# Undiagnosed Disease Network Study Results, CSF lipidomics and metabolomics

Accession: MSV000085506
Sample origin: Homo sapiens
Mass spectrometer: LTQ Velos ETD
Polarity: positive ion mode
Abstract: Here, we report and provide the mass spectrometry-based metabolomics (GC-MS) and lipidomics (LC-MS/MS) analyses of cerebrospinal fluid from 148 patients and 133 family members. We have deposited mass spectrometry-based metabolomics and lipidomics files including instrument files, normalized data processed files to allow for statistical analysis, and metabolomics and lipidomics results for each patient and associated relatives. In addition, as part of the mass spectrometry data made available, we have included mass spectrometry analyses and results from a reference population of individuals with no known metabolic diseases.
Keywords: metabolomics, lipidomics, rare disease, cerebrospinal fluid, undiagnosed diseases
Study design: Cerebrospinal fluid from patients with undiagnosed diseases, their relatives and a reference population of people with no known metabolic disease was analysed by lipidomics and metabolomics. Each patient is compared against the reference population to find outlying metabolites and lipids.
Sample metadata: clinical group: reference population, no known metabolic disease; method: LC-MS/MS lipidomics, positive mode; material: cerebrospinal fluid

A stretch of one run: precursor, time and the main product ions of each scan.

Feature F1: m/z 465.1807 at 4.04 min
433.8131 | 2
433.0909 | 100
409.0641 | 45
387.1451 | 65
377.1201 | 2
331.1204 | 4

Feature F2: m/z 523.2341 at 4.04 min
465.1808 | 98
433.1609 | 55
387.1948 | 100
367.7962 | 57
265.9604 | 38
216.7896 | 50
178.8360 | 50
101.9551 | 42

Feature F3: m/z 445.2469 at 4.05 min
429.0701 | 11
428.3149 | 100
427.3078 | 62
412.4751 | 3
409.3788 | 2
402.9505 | 3
386.3546 | 3
385.1752 | 3
315.1776 | 3

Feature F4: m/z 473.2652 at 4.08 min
468.1360 | 3
467.4468 | 100
464.7755 | 3
461.8609 | 6
456.2532 | 4
455.5135 | 11
454.7951 | 8
437.1429 | 5
431.7077 | 2
427.3008 | 6
426.0486 | 3
425.3419 | 33
419.7358 | 4
417.0905 | 3
415.3193 | 3
413.1708 | 3
410.2048 | 3
409.1276 | 12
361.3002 | 3
360.2525 | 4
359.3756 | 2
330.6765 | 3
230.2407 | 2

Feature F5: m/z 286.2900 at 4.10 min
147.0807 | 100
146.0954 | 8
128.0527 | 12
104.0507 | 12

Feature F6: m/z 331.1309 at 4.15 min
331.1308 | 62
314.1790 | 3
313.1565 | 10
301.0995 | 2
275.0730 | 100
231.0470 | 41
227.1031 | 8
181.0760 | 9
174.9840 | 69
83.0692 | 11

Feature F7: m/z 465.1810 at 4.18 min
433.7744 | 3
433.1367 | 100
409.0934 | 46
387.1881 | 65
377.1152 | 3
331.1404 | 4

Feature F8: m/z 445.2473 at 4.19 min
445.2432 | 65
436.7341 | 11
429.1334 | 58
428.3112 | 100
427.2045 | 57
421.2740 | 5
411.7224 | 7
410.3083 | 36
409.1727 | 7
399.9323 | 7
387.2740 | 10
385.2117 | 17
375.2310 | 7
369.3103 | 7
360.1378 | 5
351.1393 | 4
333.4064 | 4
313.1865 | 6
294.8642 | 5
293.1444 | 4
287.1459 | 6
262.0117 | 5
256.2958 | 6
239.2774 | 4
235.0723 | 7
225.2700 | 7
157.0726 | 4
123.0858 | 4

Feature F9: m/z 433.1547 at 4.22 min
415.2618 | 3
414.2924 | 3
397.2592 | 3
396.2545 | 3
388.1686 | 4
387.1656 | 2
377.6520 | 2
377.0504 | 100
347.0640 | 4
320.9944 | 18
146.9969 | 2

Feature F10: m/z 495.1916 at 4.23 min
439.0909 | 100
369.1638 | 14

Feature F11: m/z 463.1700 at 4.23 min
463.1657 | 31
407.1031 | 100
351.0403 | 20
275.0087 | 15

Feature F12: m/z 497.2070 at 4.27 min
479.1524 | 26
466.0860 | 2
465.1373 | 54
447.1521 | 23
441.1383 | 8
440.1485 | 5
419.1792 | 100
401.1675 | 43
301.1063 | 3
197.0337 | 13

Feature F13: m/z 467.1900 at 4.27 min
467.1874 | 84
449.1787 | 11
437.8358 | 5
435.1608 | 100
433.1592 | 8
430.9524 | 5
411.1256 | 18
389.2003 | 51
379.0972 | 35
378.0977 | 7
371.1891 | 16
362.1392 | 5
340.2288 | 5
333.1364 | 64
332.1342 | 31
331.1326 | 10
330.9798 | 5
322.0258 | 4
156.2001 | 4
93.0899 | 4

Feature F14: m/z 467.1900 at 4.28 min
435.1404 | 73
434.2014 | 100
433.2445 | 11
411.1453 | 19
410.1517 | 28
409.1755 | 8
389.1997 | 44
388.2437 | 65
387.3029 | 12
333.2064 | 2
332.1875 | 3

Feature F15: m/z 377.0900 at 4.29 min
359.2321 | 3
347.0611 | 13
321.0374 | 100
241.0656 | 5
227.0584 | 3
175.0167 | 4
147.0355 | 15
116.9854 | 6

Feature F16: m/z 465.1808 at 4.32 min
433.7417 | 4
433.1043 | 100
409.1193 | 44
408.4451 | 2
387.1663 | 66
377.0681 | 2
331.0950 | 4

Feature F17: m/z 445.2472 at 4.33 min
429.2251 | 40
428.5116 | 36
427.2803 | 100
425.1153 | 17
410.1509 | 49
406.3589 | 21
398.2701 | 37
387.1908 | 21
381.7962 | 32
373.0626 | 7
368.3059 | 9
365.2721 | 16
361.0954 | 28
306.8564 | 14
297.1632 | 17
293.0268 | 7
289.2159 | 15
279.2519 | 8
273.1575 | 17
271.1425 | 21
255.2044 | 15
239.1921 | 14
209.1025 | 7
202.9729 | 7
197.1610 | 37
193.1107 | 9
183.2032 | 18
151.1663 | 14

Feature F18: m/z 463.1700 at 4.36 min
463.1660 | 24
407.1030 | 100
351.0401 | 21
275.0087 | 11

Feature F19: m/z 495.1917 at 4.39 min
439.0765 | 100
369.1487 | 13

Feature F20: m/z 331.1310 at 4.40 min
313.1562 | 4
301.0528 | 2
275.0183 | 100
271.1809 | 2
231.0411 | 43
227.0353 | 7
180.9914 | 7
174.9807 | 66
101.0330 | 4
83.0408 | 9

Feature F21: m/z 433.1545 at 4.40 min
414.2942 | 3
396.2956 | 3
388.1660 | 3
387.1768 | 2
377.7301 | 3
377.0571 | 100
347.0637 | 6
321.0158 | 24
147.0050 | 3

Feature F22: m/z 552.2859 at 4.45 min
546.0795 | 9
544.4103 | 9
543.7426 | 19
535.0080 | 3
533.3336 | 3
520.2056 | 2
517.3399 | 3
494.2887 | 7
492.2127 | 3
480.9688 | 4
466.1397 | 8
465.1303 | 100
408.9911 | 5
387.2825 | 5
363.9565 | 2
362.0308 | 4

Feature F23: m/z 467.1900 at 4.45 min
467.1866 | 30
449.1726 | 5
435.1607 | 100
434.1589 | 16
433.1542 | 5
411.1243 | 9
410.1215 | 3
389.2000 | 54
388.1985 | 9
387.1926 | 7
379.0979 | 32
378.0955 | 16
377.0917 | 5
371.1898 | 14
333.1367 | 70
332.1352 | 39
331.1314 | 19
323.0359 | 3
315.1257 | 3
181.0263 | 3
147.0202 | 2
117.0101 | 6

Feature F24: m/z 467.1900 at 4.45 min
435.1238 | 71
434.1999 | 100
433.3185 | 13
411.1302 | 13
410.1337 | 23
409.0984 | 6
389.1967 | 42
388.2417 | 65
387.2010 | 10
378.1331 | 2
333.1338 | 2
332.1525 | 4

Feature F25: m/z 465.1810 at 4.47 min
433.1365 | 100
409.1241 | 23
387.1858 | 64
377.0701 | 3
331.1041 | 4

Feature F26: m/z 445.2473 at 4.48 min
439.7364 | 14
429.2312 | 48
428.4956 | 100
427.3282 | 96
409.3589 | 6
400.3323 | 12
389.0985 | 42
387.1868 | 27
363.4377 | 23
339.3082 | 8
321.3938 | 8
318.2487 | 17
265.1644 | 26
231.0212 | 11
201.0853 | 7
197.1010 | 57
181.0922 | 4
139.0352 | 14
134.1154 | 8

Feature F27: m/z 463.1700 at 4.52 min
463.1652 | 45
407.1029 | 100
406.1281 | 3
351.0401 | 18
275.0087 | 12

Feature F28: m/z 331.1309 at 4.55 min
301.0714 | 2
275.0335 | 100
231.0451 | 38
227.0211 | 9
180.9921 | 7
174.9774 | 66
101.1160 | 4
83.0778 | 11

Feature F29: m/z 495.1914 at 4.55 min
440.0473 | 3
439.1266 | 100
369.1460 | 14

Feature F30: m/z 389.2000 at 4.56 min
389.1994 | 27
333.1369 | 100
332.1346 | 27
277.0753 | 4
233.0836 | 3

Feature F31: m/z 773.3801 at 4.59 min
743.3066 | 11
540.4927 | 3
465.9189 | 3
387.1936 | 35
331.1312 | 100
321.7727 | 3
316.2074 | 3
316.1920 | 3
275.0646 | 4
244.2914 | 3
231.0772 | 5
211.9395 | 4
175.0154 | 7
142.8485 | 3
101.9006 | 3

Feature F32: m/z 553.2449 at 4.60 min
545.9453 | 2
545.0610 | 18
535.5173 | 6
496.1912 | 2
495.1994 | 100
493.1884 | 5

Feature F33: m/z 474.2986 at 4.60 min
468.5296 | 8
467.7281 | 23
464.9623 | 5
457.2635 | 32
456.4052 | 21
455.3831 | 7
441.2551 | 3
439.2654 | 11
425.9615 | 9
423.7433 | 2
421.3467 | 2
416.8543 | 3
411.4539 | 2
397.3960 | 6
388.3430 | 4
387.1586 | 100
342.3255 | 3
341.1728 | 3
327.1370 | 3
268.2359 | 2
227.2557 | 4
198.1327 | 2
193.0441 | 2
169.2193 | 3
167.0717 | 3
150.9698 | 3
123.0764 | 2
113.1487 | 3

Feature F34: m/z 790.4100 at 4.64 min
773.4942 | 100
772.0789 | 5
760.3840 | 9
754.6513 | 5
749.8940 | 5
744.9633 | 5
732.4346 | 5
730.3411 | 13
716.2178 | 5
708.3356 | 6
700.9514 | 6
696.7609 | 5
672.2052 | 5
660.2580 | 7
605.3486 | 62
600.1163 | 5
599.2982 | 24
587.4222 | 7
578.1417 | 5
529.2487 | 6
523.4567 | 6
503.4633 | 7
485.4047 | 5
483.4675 | 5
410.1985 | 5
409.1622 | 7
403.0809 | 4
307.2528 | 4

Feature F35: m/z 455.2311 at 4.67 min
431.4864 | 6
388.9404 | 6
387.1933 | 43
331.1310 | 100
313.1184 | 13
307.1616 | 6
289.1081 | 26
281.1386 | 6
275.0702 | 6
261.1126 | 55
247.0975 | 11
243.0678 | 14
233.1163 | 8
231.0792 | 7
215.0714 | 26
214.0234 | 6
209.0772 | 10
187.7852 | 6
187.0759 | 15
179.1043 | 7
147.9398 | 5

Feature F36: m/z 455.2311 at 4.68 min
446.8643 | 5
438.3292 | 14
437.3064 | 61
427.1285 | 76
423.2469 | 9
419.1968 | 14
413.3393 | 10
411.1927 | 7
409.0417 | 32
397.3256 | 10
395.1727 | 31
391.3611 | 8
387.1087 | 100
383.1972 | 6
381.0524 | 83
375.2700 | 11
367.2892 | 9
365.1727 | 12
363.2761 | 17
352.1381 | 8
335.2024 | 35
325.2171 | 10
319.1002 | 6
294.9735 | 7
283.0033 | 9
267.1848 | 8
255.1493 | 8
251.1553 | 5

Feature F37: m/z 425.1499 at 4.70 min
425.1476 | 100
413.1323 | 1
401.1666 | 3
384.1579 | 1
383.1568 | 11
381.6679 | 1
369.0485 | 2
366.1602 | 1
365.1945 | 2
365.1454 | 7
361.1078 | 4
343.0999 | 10
325.0876 | 5
313.1214 | 3
275.0541 | 1
223.0975 | 1
215.0878 | 1
214.0829 | 5
195.0420 | 9
194.1864 | 1
181.0247 | 1
169.1680 | 1
168.0769 | 4
165.0318 | 1
104.8794 | 1
98.0733 | 1

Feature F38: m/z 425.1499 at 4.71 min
413.2727 | 5
408.3137 | 30
407.2629 | 100
406.4946 | 26
395.1963 | 20
393.2072 | 9
389.3577 | 13
388.7178 | 7
383.1473 | 28
379.3358 | 19
369.1701 | 20
367.1961 | 14
366.2556 | 11
365.1910 | 84
351.2213 | 6
343.2312 | 7
337.2521 | 13
325.0375 | 36
311.2832 | 7
295.0680 | 19
293.1850 | 7
257.2237 | 5
237.1676 | 5
214.1136 | 5
209.2147 | 5
195.0750 | 14
181.1296 | 6
123.1620 | 7

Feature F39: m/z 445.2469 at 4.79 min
436.9311 | 15
429.1188 | 59
428.3206 | 52
427.1694 | 59
411.2902 | 7
410.3301 | 7
409.2473 | 41
404.2868 | 9
403.6811 | 11
402.0013 | 8
401.2570 | 7
399.2911 | 25
389.1921 | 100
387.1846 | 18
386.1432 | 6
385.1416 | 35
382.2435 | 5
374.1638 | 15
371.2431 | 10
362.7884 | 13
357.1536 | 10
354.2804 | 8
343.0682 | 10
333.0403 | 23
275.2843 | 5
231.2188 | 6
209.1331 | 6
116.9855 | 8

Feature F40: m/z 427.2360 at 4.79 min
418.8988 | 10
410.3637 | 27
409.1980 | 100
391.3544 | 8
386.1825 | 8
385.3013 | 7
383.2826 | 12
381.3394 | 14
369.2031 | 13
367.1075 | 27
353.1612 | 8
339.2435 | 18
334.8392 | 30
334.0524 | 81
325.6506 | 12
315.3018 | 83
313.1879 | 9
309.3129 | 9
297.2047 | 28
295.2027 | 12
287.3436 | 6
281.1661 | 8
269.1507 | 22
267.2071 | 8
239.1695 | 7
237.2360 | 10
227.0805 | 6
185.0903 | 21

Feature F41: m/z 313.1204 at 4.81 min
295.2325 | 12
283.0794 | 3
267.1647 | 4
257.0519 | 100
253.1382 | 3
239.1087 | 2
231.0575 | 2
227.1114 | 8
175.0058 | 24
83.0825 | 59

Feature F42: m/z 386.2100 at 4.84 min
386.2074 | 20
377.7746 | 3
369.1967 | 100
368.3259 | 21
354.2000 | 6
350.2462 | 2
341.2683 | 6
333.2684 | 2
331.1518 | 10
327.2470 | 4
326.1912 | 5
324.3544 | 6
323.3035 | 3
316.3279 | 2
314.2707 | 21
313.3102 | 7
297.1456 | 2
256.1729 | 2
145.0128 | 4

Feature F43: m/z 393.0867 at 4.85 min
375.2633 | 3
337.0527 | 100

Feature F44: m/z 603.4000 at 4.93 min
594.9976 | 10
586.4966 | 5
585.4191 | 5
546.4993 | 2
545.3309 | 100
536.8566 | 6
510.8716 | 10
510.1019 | 52
465.3973 | 2

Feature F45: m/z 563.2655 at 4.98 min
554.8174 | 4
553.9732 | 15
546.1533 | 10
545.2396 | 33
544.3741 | 11
533.1899 | 6
531.0801 | 6
529.3797 | 3
528.2264 | 6
527.2183 | 6
521.2702 | 5
519.1952 | 6
517.3911 | 6
507.1579 | 100
506.4783 | 11
505.2230 | 10
504.1790 | 3
503.2774 | 18
499.1079 | 3
496.8370 | 7
487.3028 | 5
486.3241 | 4
485.5173 | 3
475.3666 | 6
470.9828 | 14
449.1339 | 4
433.3587 | 4
417.1802 | 5

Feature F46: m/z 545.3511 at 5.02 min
539.1411 | 7
528.3983 | 12
527.1618 | 25
509.5316 | 11
503.2548 | 6
499.1182 | 10
495.4344 | 12
491.0943 | 14
489.1691 | 73
488.1976 | 100
487.1914 | 8
486.5007 | 7
485.2192 | 24
479.2459 | 13
478.3840 | 99
477.4203 | 8
474.9256 | 5
462.7990 | 19
450.3071 | 5
446.0857 | 9
444.9064 | 16
433.4178 | 7
423.4699 | 6
415.1390 | 16
369.1847 | 5
305.3813 | 5
256.9675 | 7
227.1739 | 6

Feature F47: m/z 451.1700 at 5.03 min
451.1642 | 44
433.1555 | 53
395.1024 | 92
394.0910 | 5
387.1949 | 55
377.0931 | 41
369.1843 | 8
339.0400 | 12
338.0285 | 3
331.1317 | 100
321.0302 | 6
313.1213 | 5
275.0692 | 4
262.9976 | 4
261.9971 | 3
260.9934 | 5
231.0790 | 7
181.0267 | 2
175.0161 | 6
165.0318 | 16
147.0210 | 2
135.0211 | 3
117.0103 | 4

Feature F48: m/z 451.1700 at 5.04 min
433.1333 | 48
395.6752 | 3
395.0612 | 100
394.1649 | 28
393.1789 | 7
387.1805 | 54
377.1063 | 2
331.2160 | 4

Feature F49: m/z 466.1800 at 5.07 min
448.2836 | 14
393.0877 | 9
283.2273 | 3
258.1111 | 3
184.0738 | 100
104.1071 | 50

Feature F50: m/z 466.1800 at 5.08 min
449.1669 | 54
448.3551 | 100
184.0737 | 29
104.0973 | 14

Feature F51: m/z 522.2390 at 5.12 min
513.9567 | 7
505.2610 | 42
487.3071 | 2
486.4811 | 2
481.1621 | 3
476.3311 | 4
475.5816 | 2
466.2545 | 14
464.3721 | 6
463.3642 | 4
462.2466 | 5
460.1385 | 3
459.3926 | 4
450.2942 | 2
449.1580 | 100
422.8490 | 13
422.0519 | 54
413.7921 | 2
406.2837 | 2
399.4360 | 2
123.1446 | 3
